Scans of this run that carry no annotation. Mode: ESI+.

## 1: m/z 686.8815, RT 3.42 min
|m/z|Relative|
|---:|---:|
|110.0714|11|
|119.0825|55|
|183.1500|42|
|195.0766|32|
|202.1208|15|
|205.1176|11|
|211.1451|30|
|230.1140|100|
|231.1174|8|
|252.1107|16|
|282.1813|32|
|308.1861|11|
|334.1885|13|
|365.2081|34|
|365.7109|18|
|413.7331|21|
|414.2342|10|
|415.2552|13|
|448.2304|18|
|456.2781|21|
|470.2740|17|
|513.7927|8|
|519.2667|12|
|572.3282|42|
|572.8322|28|
|573.3334|8|
|615.3585|9|
|666.3569|10|

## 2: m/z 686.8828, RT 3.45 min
|m/z|Relative|
|---:|---:|
|74.0616|11|
|110.0707|11|
|119.0822|68|
|183.1512|34|
|195.0766|21|
|202.1200|19|
|205.1207|16|
|211.1439|49|
|212.1476|12|
|230.1142|100|
|231.1166|15|
|252.1129|21|
|282.1817|25|
|308.1888|13|
|334.1898|15|
|365.2088|32|
|365.7123|18|
|413.7402|18|
|448.2321|31|
|456.2781|21|
|470.2762|10|
|470.7826|10|
|478.3034|10|
|519.2689|19|
|572.3347|15|
|572.8362|14|
|615.3519|13|
|666.3583|11|

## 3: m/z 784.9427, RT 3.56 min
|m/z|Relative|
|---:|---:|
|70.0660|15|
|110.0720|16|
|169.1351|100|
|183.1505|29|
|197.1297|98|
|211.1458|30|
|230.1163|32|
|252.1097|18|
|280.1670|28|
|282.1797|26|
|298.1769|68|
|315.2029|24|
|398.2443|16|
|408.2224|19|
|415.2530|30|
|426.2339|63|
|427.2397|16|
|448.2309|26|
|478.3008|16|
|519.2686|16|
|577.8203|27|
|578.3202|30|
|626.3494|17|
|682.8947|15|
|683.3932|18|
|707.4015|21|
|729.4007|20|
|784.9431|98|

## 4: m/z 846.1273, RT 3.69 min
|m/z|Relative|
|---:|---:|
|136.0752|64|
|169.1336|64|
|183.1498|77|
|197.1299|50|
|205.1182|100|
|211.1442|55|
|228.1353|63|
|230.1141|79|
|252.1104|62|
|280.1682|88|
|282.1826|75|
|298.1767|76|
|365.2087|87|
|426.2336|54|
|448.2277|66|
|456.2798|55|
|484.2562|56|
|519.2690|67|
|532.7823|71|
|572.3270|88|
|572.8307|59|
|582.3146|48|
|615.3604|47|
|688.3607|51|
|691.3553|72|
|696.8683|53|
|729.4047|95|
|804.4373|88|

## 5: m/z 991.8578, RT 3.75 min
|m/z|Relative|
|---:|---:|
|183.1504|37|
|205.1173|67|
|280.1674|59|
|298.1747|38|
|415.2582|47|
|426.2339|44|
|441.7287|43|
|449.2395|37|
|456.7342|61|
|457.2349|34|
|513.2742|42|
|513.7803|53|
|572.3295|100|
|572.8339|68|
|579.8036|41|
|594.8068|82|
|595.3099|45|
|692.8641|47|
|693.3677|35|
|729.4045|41|
|784.9384|36|
|785.4426|38|
|807.4203|37|
|862.4741|84|
|919.4919|46|
|919.8312|78|
|920.1575|50|
|933.5179|37|

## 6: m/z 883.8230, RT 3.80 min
|m/z|Relative|
|---:|---:|
|136.0763|44|
|169.1343|51|
|183.1502|46|
|197.1299|40|
|199.1815|51|
|205.1187|67|
|211.1453|44|
|227.1765|51|
|230.1147|46|
|280.1674|72|
|282.1826|41|
|298.1775|47|
|365.2075|53|
|413.7345|39|
|426.2371|48|
|448.2310|52|
|540.7971|55|
|572.3298|100|
|572.8319|71|
|589.3220|73|
|589.8218|48|
|638.8547|41|
|729.4045|68|
|744.4015|43|
|753.4086|54|
|753.9090|43|
|804.4366|45|
|862.4781|76|

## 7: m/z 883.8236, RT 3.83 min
|m/z|Relative|
|---:|---:|
|136.0765|67|
|169.1348|65|
|183.1496|49|
|197.1295|59|
|199.1814|74|
|205.1196|89|
|211.1442|60|
|227.1763|64|
|230.1138|53|
|252.1101|49|
|280.1662|85|
|282.1820|50|
|298.1768|59|
|341.2189|47|
|365.2073|56|
|415.2552|41|
|426.2371|55|
|445.2685|42|
|448.2316|64|
|540.7948|61|
|572.3300|100|
|572.8328|64|
|589.3195|76|
|589.8242|45|
|729.4050|77|
|753.4072|46|
|804.4369|48|
|862.4775|80|

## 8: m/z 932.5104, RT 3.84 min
|m/z|Relative|
|---:|---:|
|280.1633|17|
|291.2094|22|
|393.2179|22|
|426.2357|23|
|434.7396|17|
|448.7366|100|
|449.2393|52|
|449.7381|16|
|505.2794|63|
|505.7765|34|
|572.3297|40|
|572.8206|21|
|586.8096|68|
|587.3110|50|
|587.8075|21|
|684.8680|26|
|726.3913|18|
|726.8893|17|
|729.4001|18|
|735.3977|20|
|790.9149|22|
|799.4234|21|
|799.9244|22|
|862.4764|25|
|914.1658|30|
|914.4997|57|
|914.8358|54|
|915.1688|34|

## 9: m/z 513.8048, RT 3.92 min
|m/z|Relative|
|---:|---:|
|89.0632|44|
|133.0859|100|
|144.0784|32|
|177.1104|31|
|188.1039|21|

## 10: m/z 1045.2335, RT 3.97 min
|m/z|Relative|
|---:|---:|
|169.1347|32|
|226.0829|25|
|243.1104|93|
|280.1675|27|
|298.1790|29|
|372.1537|100|
|408.2276|28|
|426.2356|56|
|485.2364|72|
|572.3336|55|
|572.8297|45|
|598.3218|37|
|644.8386|34|
|645.3365|27|
|687.3801|28|
|701.3755|41|
|701.8776|28|
|711.4040|25|
|729.4064|28|
|782.9086|53|
|783.4117|37|
|784.9431|46|
|785.4451|54|
|785.9469|27|
|862.4791|57|
|863.4858|27|
|996.0272|29|
|1045.2332|31|

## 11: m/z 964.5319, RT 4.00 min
|m/z|Relative|
|---:|---:|
|136.0765|58|
|169.1353|40|
|197.1304|39|
|205.1182|49|
|211.1470|37|
|215.1391|46|
|230.1145|51|
|243.1349|95|
|280.1665|56|
|282.1822|47|
|298.1763|54|
|356.2188|66|
|426.2365|70|
|448.2303|42|
|470.2700|38|
|566.3268|40|
|572.3294|100|
|572.8324|81|
|580.3254|45|
|661.8590|59|
|729.4033|49|
|760.4186|40|
|784.9474|38|
|785.4439|48|
|862.4779|76|
|865.9669|39|
|874.4720|47|
|933.5191|37|

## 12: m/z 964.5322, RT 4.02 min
|m/z|Relative|
|---:|---:|
|136.0760|68|
|169.1341|56|
|197.1283|45|
|205.1204|60|
|211.1453|38|
|215.1424|66|
|230.1152|36|
|243.1354|97|
|280.1672|77|
|282.1814|52|
|298.1784|57|
|356.2204|95|
|413.7317|35|
|415.2595|43|
|426.2369|50|
|448.2286|43|
|470.2690|36|
|523.7811|45|
|566.3315|38|
|572.3271|100|
|572.8325|62|
|661.8594|50|
|662.3572|35|
|729.3974|53|
|784.9412|35|
|785.4485|36|
|862.4731|78|
|863.4835|39|

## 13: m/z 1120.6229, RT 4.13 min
|m/z|Relative|
|---:|---:|
|199.1813|42|
|227.1766|41|
|243.1106|38|
|298.1783|31|
|341.2187|29|
|408.2231|28|
|415.2553|29|
|426.2357|49|
|485.2359|28|
|572.3307|53|
|572.8329|38|
|598.3203|60|
|711.4033|41|
|757.9169|38|
|758.4172|32|
|784.9417|100|
|785.4447|60|
|785.9437|43|
|814.4600|44|
|814.9637|40|
|824.4893|36|
|862.4771|58|
|863.4796|35|
|895.9919|50|
|896.4942|62|
|896.9929|30|
|1109.1024|28|
|1120.6212|79|

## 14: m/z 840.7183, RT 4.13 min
|m/z|Relative|
|---:|---:|
|101.0710|47|
|110.0719|32|
|136.0766|58|
|169.1350|50|
|183.1500|62|
|197.1295|39|
|199.1817|73|
|205.1187|100|
|211.1459|53|
|227.1772|69|
|230.1154|36|
|243.1084|42|
|252.1094|47|
|280.1660|92|
|282.1826|43|
|365.2109|39|
|372.1528|38|
|413.7342|41|
|426.2355|33|
|448.2285|53|
|572.3283|39|
|572.8301|41|
|598.3179|41|
|711.4043|45|
|729.4066|52|
|757.9227|34|
|814.4641|41|
|814.9583|36|

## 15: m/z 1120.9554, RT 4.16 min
|m/z|Relative|
|---:|---:|
|199.1815|79|
|227.1771|79|
|243.1103|41|
|298.1768|46|
|341.2209|41|
|372.1526|48|
|415.2559|55|
|426.2354|75|
|469.2757|33|
|485.2384|42|
|572.3296|68|
|572.8299|46|
|598.3231|89|
|711.4041|60|
|729.4064|40|
|757.9172|38|
|758.4181|34|
|784.9411|99|
|785.4435|100|
|785.9445|43|
|814.4633|51|
|814.9604|50|
|824.4894|39|
|862.4784|90|
|863.4786|42|
|895.9890|68|
|896.4938|51|
|1120.9597|70|

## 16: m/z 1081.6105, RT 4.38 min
|m/z|Relative|
|---:|---:|
|169.1360|27|
|183.1503|26|
|197.1295|42|
|205.1206|38|
|230.1130|28|
|280.1673|38|
|298.1744|36|
|390.2320|68|
|390.7314|31|
|425.7484|100|
|426.2435|83|
|455.2744|40|
|482.2924|58|
|482.7935|23|
|538.8356|48|
|539.3363|30|
|572.3300|74|
|572.8311|42|
|595.3752|26|
|729.4029|25|
|780.9464|27|
|781.4481|29|
|784.9433|40|
|785.4440|29|
|837.4894|26|
|850.4874|23|
|862.4810|44|
|863.4835|27|

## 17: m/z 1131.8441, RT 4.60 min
|m/z|Relative|
|---:|---:|
|169.1339|26|
|183.1506|100|
|185.1643|53|
|197.1277|38|
|205.1181|40|
|211.1464|69|
|213.1608|55|
|226.1190|30|
|230.1146|25|
|280.1672|46|
|282.1839|23|
|298.1794|36|
|310.2145|96|
|354.1797|39|
|408.2254|30|
|415.2574|24|
|423.2966|47|
|426.2348|67|
|448.2311|25|
|453.2461|50|
|552.3141|58|
|572.3304|75|
|572.8302|52|
|573.3340|23|
|784.9429|38|
|785.4436|36|
|862.4760|53|
|933.5196|23|

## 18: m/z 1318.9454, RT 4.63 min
|m/z|Relative|
|---:|---:|
|205.1201|32|
|226.1201|40|
|300.1714|59|
|354.1786|80|
|369.1920|67|
|387.2043|68|
|426.2350|50|
|453.2476|71|
|468.2605|82|
|486.2731|38|
|552.3152|47|
|572.3311|63|
|572.8323|47|
|663.4086|30|
|784.9426|71|
|785.4437|68|
|785.9442|38|
|856.4985|36|
|856.9989|29|
|862.4744|66|
|906.0318|48|
|906.5323|48|
|907.0422|33|
|955.5698|66|
|956.0676|65|
|956.5660|37|
|1143.6499|100|
|1144.6544|78|

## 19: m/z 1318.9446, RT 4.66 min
|m/z|Relative|
|---:|---:|
|205.1203|27|
|226.1200|37|
|272.1781|26|
|300.1719|53|
|354.1791|74|
|369.1938|66|
|387.2047|53|
|426.2356|50|
|453.2485|44|
|468.2618|78|
|469.2615|26|
|486.2727|32|
|552.3153|47|
|572.3298|51|
|572.8325|38|
|784.9448|53|
|785.4429|57|
|785.9451|24|
|856.9973|34|
|862.4764|56|
|863.4822|25|
|906.0310|47|
|906.5342|40|
|955.5618|47|
|956.0648|61|
|956.5709|25|
|1143.6514|100|
|1144.6578|54|

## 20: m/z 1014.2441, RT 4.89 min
|m/z|Relative|
|---:|---:|
|169.1352|19|
|183.1517|23|
|205.1178|18|
|211.1452|24|
|226.1184|100|
|227.1244|13|
|227.1766|13|
|228.1372|14|
|298.1760|16|
|309.1526|17|
|323.1688|27|
|327.1678|26|
|354.1790|35|
|355.2348|30|
|436.2552|27|
|453.2522|14|
|511.2891|26|
|552.3123|14|
|572.3287|17|
|598.3026|16|
|624.3713|26|
|696.4138|18|
|697.3749|21|
|784.9480|15|
|862.4828|17|
|889.5171|17|
|890.0173|14|
|946.5421|15|

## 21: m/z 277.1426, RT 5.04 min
|m/z|Relative|
|---:|---:|
|173.0523|10|
|183.0342|8|
|201.0484|100|
|202.0488|8|
|219.0576|69|

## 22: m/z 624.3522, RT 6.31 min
|m/z|Relative|
|---:|---:|
|475.9957|2|
|477.9903|4|
|540.0067|10|
|558.0173|3|
|622.0289|100|

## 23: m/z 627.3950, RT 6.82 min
|m/z|Relative|
|---:|---:|
|339.1878|5|
|351.1861|13|
|369.1982|14|
|480.0020|7|
|542.0101|5|
|624.0344|100|
|625.0381|15|

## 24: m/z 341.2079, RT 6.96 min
|m/z|Relative|
|---:|---:|
|275.1521|14|
|339.1958|5|
|341.2062|100|

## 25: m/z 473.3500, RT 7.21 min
|m/z|Relative|
|---:|---:|
|95.0872|4|
|112.0285|28|
|121.0331|8|
|131.0024|20|
|149.0120|25|
|167.0240|9|
|211.2083|4|
|217.1291|56|
|223.0498|33|
|226.1336|13|
|267.1669|8|
|285.1752|24|
|285.2423|8|
|286.1785|4|
|303.1845|54|
|304.1882|9|
|321.2016|4|
|322.2267|100|
|322.7299|38|
|323.2331|9|
|331.2359|5|
|341.1972|3|
|342.7392|3|
|359.2111|47|
|360.2144|8|
|361.2111|3|
|377.2237|22|
|378.2342|5|

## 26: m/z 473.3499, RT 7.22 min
|m/z|Relative|
|---:|---:|
|71.0868|3|
|112.0289|26|
|121.0333|10|
|131.0015|16|
|149.0126|15|
|167.0229|11|
|217.1284|62|
|218.1306|6|
|223.0498|31|
|224.0511|3|
|226.1313|11|
|267.1660|6|
|285.1746|20|
|285.2430|8|
|286.1756|3|
|303.1860|56|
|304.1859|9|
|321.1940|8|
|322.2278|100|
|322.7289|40|
|323.2270|5|
|331.2289|6|
|341.1996|3|
|359.2112|36|
|360.2124|9|
|377.2246|26|
|378.2275|3|
|473.3485|3|

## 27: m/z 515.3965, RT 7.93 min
|m/z|Relative|
|---:|---:|
|95.0861|2|
|109.1009|3|
|112.0284|15|
|121.0339|3|
|131.0015|5|
|149.0133|10|
|167.0224|3|
|223.0499|21|
|231.1438|47|
|232.1451|3|
|240.1466|6|
|295.1963|6|
|313.2062|14|
|313.2740|5|
|314.2154|2|
|314.2795|2|
|331.2162|25|
|332.2227|6|
|350.2583|100|
|350.7590|42|
|351.2610|11|
|359.2591|3|
|369.2323|3|
|370.7724|2|
|387.2432|23|
|388.2437|9|
|405.2532|9|
|406.2542|3|

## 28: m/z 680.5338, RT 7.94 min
|m/z|Relative|
|---:|---:|
|350.2593|12|
|350.7606|5|
|353.2675|100|
|354.2709|15|

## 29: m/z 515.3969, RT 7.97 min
|m/z|Relative|
|---:|---:|
|112.0286|19|
|121.0332|4|
|131.0016|7|
|149.0132|8|
|167.0249|3|
|223.0497|22|
|231.1435|50|
|240.1431|8|
|295.1941|8|
|313.2084|21|
|313.2753|8|
|314.2125|6|
|331.2163|36|
|332.2228|6|
|349.2262|2|
|350.1951|4|
|350.2596|100|
|350.7596|49|
|351.2627|10|
|352.2567|3|
|359.7676|2|
|369.2305|3|
|370.7708|2|
|387.2434|28|
|388.2458|6|
|405.2566|11|
|406.2613|2|

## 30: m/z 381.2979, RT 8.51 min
|m/z|Relative|
|---:|---:|
|130.9996|16|
|143.0012|12|
|154.9910|6|
|167.0356|10|
|174.9921|11|
|176.9861|7|
|183.0335|8|
|184.9870|6|
|185.0134|6|
|187.0085|9|
|189.0059|26|
|191.0053|12|
|195.0708|6|
|199.0006|5|
|199.0275|13|
|203.0240|14|
|217.0387|7|
|381.2991|100|

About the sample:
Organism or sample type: Homo sapiens
MS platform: maXis
Preparation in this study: Milk extracted with ethanol; C18 reversed-phase UPLC on a Bruker maXis Impact, positive mode LC-MS/MS.
Study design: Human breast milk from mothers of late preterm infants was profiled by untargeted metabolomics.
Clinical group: healthy
Method: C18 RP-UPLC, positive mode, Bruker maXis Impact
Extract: ethanol
Material: breast milk
